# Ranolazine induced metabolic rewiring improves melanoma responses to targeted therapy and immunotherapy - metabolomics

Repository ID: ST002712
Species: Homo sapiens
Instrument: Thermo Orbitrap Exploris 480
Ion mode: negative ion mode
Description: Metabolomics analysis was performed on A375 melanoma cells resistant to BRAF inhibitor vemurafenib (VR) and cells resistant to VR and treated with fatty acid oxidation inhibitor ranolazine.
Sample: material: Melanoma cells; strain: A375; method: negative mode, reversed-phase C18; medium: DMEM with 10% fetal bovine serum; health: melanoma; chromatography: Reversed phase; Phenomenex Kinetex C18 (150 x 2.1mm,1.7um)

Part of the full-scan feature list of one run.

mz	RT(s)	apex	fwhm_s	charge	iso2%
240.081	195	5.4e4	2	-	-
313.079	195	6.9e4	2	-	-
299.099	196	2.4e5	10	-	-
425.185	196	1.0e5	5	-	-
136.893	196	6.4e4	2	-	-
92.928	196	1.2e5	12	-	-
570.332	196	9.7e4	2	-	-
149.995	196	8.4e4	2	-	-
731.436	196	6.8e4	5	-	-
134.866	196	5.8e4	2	-	-
239.060	196	7.0e4	10	-	-
445.239	197	6.9e4	4	-	-
433.333	197	1.6e5	1	-	-
515.431	197	1.1e5	4	-	-
755.527	197	1.0e5	3	-	-
551.362	197	1.0e5	1	-	-
172.958	197	7.0e4	3	-	-
98.320	197	2.0e5	2	-	-
639.557	197	1.9e5	3	-	-
100.827	197	7.2e4	3	-	-
874.652	198	1.3e5	4	-	-
79.512	198	1.1e5	1	-	-
406.316	198	1.0e5	3	-	-
104.582	198	7.4e4	2	-	-
125.900	198	5.9e4	4	-	-
421.333	198	5.4e4	2	-	-
203.082	198	2.3e5	7	-	-
786.673	198	1.7e5	5	-	-
832.696	198	1.0e5	4	-	-
615.548	198	9.2e4	5	-	-
561.365	198	8.4e4	4	-	-
145.052	198	5.0e5	1	-	-
227.401	198	4.7e5	4	-	-
157.051	198	1.1e5	3	-	-
171.067	198	8.0e4	2	-	-
701.540	198	6.3e4	2	-	-
116.932	198	8.6e4	4	-	-
420.296	199	4.4e5	4	-	-
477.289	199	1.8e5	4	-	-
418.340	199	1.8e5	4	-	-
